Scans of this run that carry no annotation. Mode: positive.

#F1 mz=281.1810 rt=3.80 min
#peak_mz Relative
122.025 999
272.181 442
83.086 379
212.095 379
267.151 379
105.004 337
162.115 337
162.132 337
263.167 337
265.179 337
151.125 305
167.069 305
265.121 294
247.169 284
265.147 284
115.036 273
211.075 273
264.168 273

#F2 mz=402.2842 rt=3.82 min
#peak_mz Relative
402.285 999
223.169 156
400.221 115
181.159 93
246.091 79
267.156 79
99.080 77
111.121 73
349.232 73
350.200 73
365.242 73
111.083 71
135.084 71
245.147 71
281.115 71
163.152 69
227.205 67
312.071 67

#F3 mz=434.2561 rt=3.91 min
#peak_mz Relative
434.258 999
417.252 949
179.139 866
122.028 749
123.034 666
141.058 666
259.160 666
353.192 666
397.302 666
139.130 632
213.144 632
415.231 632
231.215 616
116.075 599
419.276 599
432.241 599
241.122 566
143.105 550

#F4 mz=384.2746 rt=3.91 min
#peak_mz Relative
384.275 999
187.149 270
85.027 239
351.217 239
147.099 228
163.154 224
121.100 212
209.118 204
99.044 201
188.083 185
357.129 185
307.185 181
95.086 170
111.081 170
89.059 154
234.125 150
348.266 150
267.158 147

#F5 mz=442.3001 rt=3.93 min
#peak_mz Relative
442.299 999
103.075 450
197.101 313
440.285 274
367.050 258
233.087 241
385.713 225
149.105 214
111.082 209
157.086 209
162.021 209
215.067 209
245.152 209
137.094 198
159.079 198
193.124 198
104.080 192
235.092 192

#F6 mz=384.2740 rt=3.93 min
#peak_mz Relative
384.274 999
382.264 210
351.213 191
289.233 168
327.281 161
100.050 145
236.084 145
205.149 142
349.210 142
130.079 134
351.157 130
89.060 122
99.043 122
107.076 122
249.153 122
253.194 122
149.103 119
153.066 119

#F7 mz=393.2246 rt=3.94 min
#peak_mz Relative
373.222 999
374.228 397
375.222 332
245.138 320
231.123 266
134.106 231
213.110 228
228.131 228
393.220 201
199.133 189
296.197 181
391.214 177
203.127 174
355.220 174
170.131 150
204.130 147
185.096 143
217.137 143

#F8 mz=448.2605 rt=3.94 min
#peak_mz Relative
179.049 999
162.022 732
448.256 484
169.121 262
180.053 247
162.069 242
151.113 237
185.083 227
133.097 222
121.100 207
181.053 207
259.131 197
330.213 197
161.105 187
145.108 182
254.210 182
243.160 177
99.077 172

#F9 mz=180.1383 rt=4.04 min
#peak_mz Relative
180.140 999
107.071 215
92.057 131
95.050 108
164.109 104
139.090 88
145.110 73

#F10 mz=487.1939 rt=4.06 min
#peak_mz Relative
325.142 999
326.146 353
177.055 258
451.264 190
297.226 182
468.263 148
172.118 140
247.082 133
105.069 129
165.043 129
452.276 129
125.101 125
261.192 125
263.150 125
297.129 125
484.778 125
325.093 122
325.190 122

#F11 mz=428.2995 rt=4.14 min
#peak_mz Relative
428.301 999
99.080 73
189.162 65
225.187 63
145.051 36
207.175 33
133.101 32
151.116 28
144.105 26
227.128 24
351.201 24
85.028 20
162.021 20
377.267 20
101.084 19
185.112 19
195.173 19
125.090 18

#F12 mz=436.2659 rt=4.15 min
#peak_mz Relative
436.272 999
175.099 396
327.180 325
434.254 319
377.193 230
97.065 225
212.154 225
153.067 219
177.073 219
284.246 219
345.169 219
198.083 213
215.029 207
250.188 207
258.224 207
328.208 207
151.121 201
152.043 201

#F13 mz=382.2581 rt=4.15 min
#peak_mz Relative
382.260 999
141.089 104
99.080 102
323.184 102
184.074 82
144.100 76
149.091 76
183.107 76
309.238 74
363.381 72
99.042 67
283.162 67
171.059 63
112.038 61
125.103 61
223.168 61
255.111 61
263.221 61

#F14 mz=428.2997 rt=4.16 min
#peak_mz Relative
428.301 999
207.173 26
99.081 23
225.185 20
189.163 19
145.049 17
85.028 17
395.277 14
144.099 13
143.106 13
91.052 12
190.167 10
395.243 9
111.081 9
226.188 9
157.048 9
249.188 9
359.264 9

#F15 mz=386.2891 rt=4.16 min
#peak_mz Relative
386.290 999
109.104 51
384.278 47
99.081 42
221.063 37
227.136 36
121.099 35
123.078 35
207.181 35
309.208 35
253.148 33
107.087 30
203.183 30
369.222 30
91.053 27
86.030 27
227.043 27
157.078 26

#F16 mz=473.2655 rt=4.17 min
#peak_mz Relative
179.048 999
473.268 429
179.144 218
162.023 191
161.133 180
135.117 149
295.224 134
95.087 130
279.235 124
163.026 111
197.152 111
195.143 107
413.253 92
259.205 88
245.147 86
277.221 84
211.131 80
391.150 77

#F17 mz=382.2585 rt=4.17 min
#peak_mz Relative
382.258 999
223.169 356
380.742 223
225.150 197
191.129 184
205.160 184
119.091 171
155.103 159
127.080 150
169.088 150
101.060 146
105.073 146
306.199 141
225.076 137
251.159 137
139.111 133
380.163 133
139.069 129

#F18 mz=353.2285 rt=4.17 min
#peak_mz Relative
353.229 999
351.217 148
255.206 122
141.098 120
95.085 105
251.165 94
335.182 94
99.046 91
130.049 91
351.274 88
105.069 85
273.147 83
319.182 80
93.078 77
109.067 77
266.914 77
285.109 77
164.099 74

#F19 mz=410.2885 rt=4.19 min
#peak_mz Relative
410.290 999
121.103 174
255.208 141
371.179 136
97.102 102
109.066 98
165.092 98
123.082 91
173.117 91
185.118 88
311.179 86
227.094 83
271.206 83
359.213 81
208.141 79
103.040 76
145.052 76
172.092 76

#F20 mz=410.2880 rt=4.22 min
#peak_mz Relative
410.293 999
255.211 575
353.182 358
163.110 221
292.167 184
391.232 184
135.082 179
145.106 179
105.069 174
373.244 174
135.115 170
149.059 170
235.165 160
259.080 160
199.093 155
375.217 155
148.127 151
159.076 151

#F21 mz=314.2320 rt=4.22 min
#peak_mz Relative
226.219 999
149.061 987
314.229 700
257.169 666
295.210 528
212.201 494
82.947 390
135.084 390
235.165 379
85.029 368
95.085 368
107.087 368
213.193 368
273.211 368
125.096 344
129.065 344
99.080 333
255.162 333

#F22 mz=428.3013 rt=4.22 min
#peak_mz Relative
428.302 999
411.216 629
395.282 592
85.025 509
395.237 453
197.070 416
235.123 407
399.731 389
167.087 379
392.257 379
333.100 342
189.118 333
229.133 333
152.114 324
329.211 324
163.115 314
83.048 305
357.227 305

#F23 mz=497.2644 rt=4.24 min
#peak_mz Relative
497.259 999
203.143 404
459.276 396
105.069 380
217.111 309
266.196 309
113.097 301
319.227 301
279.172 285
437.297 285
125.056 270
161.135 270
162.024 270
157.108 262
193.156 262
233.191 262
349.240 262
181.049 254

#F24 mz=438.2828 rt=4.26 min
#peak_mz Relative
438.284 999
95.085 165
122.024 148
436.270 118
259.168 109
155.063 106
191.069 104
168.071 101
201.136 101
91.051 98
287.157 98
128.074 92
135.080 92
159.142 92
281.148 92
406.255 92
203.142 90
332.671 90

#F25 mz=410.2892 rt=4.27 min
#peak_mz Relative
408.274 999
410.288 456
191.104 364
351.159 277
408.214 239
211.177 233
273.221 228
93.068 206
349.198 206
97.064 195
115.039 195
151.120 195
149.088 190
247.129 185
187.147 179
143.111 174
167.110 174
315.128 168

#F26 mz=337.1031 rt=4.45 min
#peak_mz Relative
337.104 999
85.066 250
89.062 226
223.087 202
101.070 196
109.067 196
85.027 190
159.119 172
209.164 172
319.191 172
113.088 166
335.170 166
243.104 155
283.178 155
172.110 149
172.986 149
189.130 149
220.060 149

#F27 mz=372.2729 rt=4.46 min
#peak_mz Relative
372.273 999
95.084 300
125.060 212
147.115 207
252.132 202
315.085 202
229.145 197
259.164 191
268.259 186
339.087 186
169.161 181
370.272 181
122.107 176
220.110 176
99.106 171
151.148 171
211.133 171
295.183 171

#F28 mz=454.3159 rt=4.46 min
#peak_mz Relative
454.316 999
452.266 92
125.058 64
119.086 57
161.094 50
237.167 50
403.266 50
251.099 47
327.140 46
199.071 43
243.126 43
256.186 43
375.074 43
403.218 43
111.078 42
143.087 41
189.155 41
205.189 41

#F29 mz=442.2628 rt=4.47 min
#peak_mz Relative
442.256 999
210.157 309
303.233 302
163.148 295
440.306 282
358.187 275
171.114 268
239.123 268
113.097 255
261.154 255
305.256 255
111.119 248
202.173 248
235.098 248
172.117 241
124.109 235
135.103 235
215.123 235

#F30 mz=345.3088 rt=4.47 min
#peak_mz Relative
345.311 999
240.232 859
241.234 178
327.212 78
267.100 76
329.189 74
326.154 72
165.133 70
328.709 68
293.215 66
123.117 63
94.032 61
163.072 61
286.044 61
107.048 59
207.093 59
240.291 59
309.129 59

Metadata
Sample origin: Homo sapiens
Mass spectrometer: maXis
Preparation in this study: Swabs extracted in 50:50 ethanol-water, dried and resuspended with internal standards; UPLC C18 reverse phase, Maxis Impact II QTOF, positive ESI, data-dependent MS/MS.
Method: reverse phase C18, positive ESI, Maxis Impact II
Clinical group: healthy
Time: Week 12
Material: skin swab, armpit
Title: Lululemon clothes study
Repository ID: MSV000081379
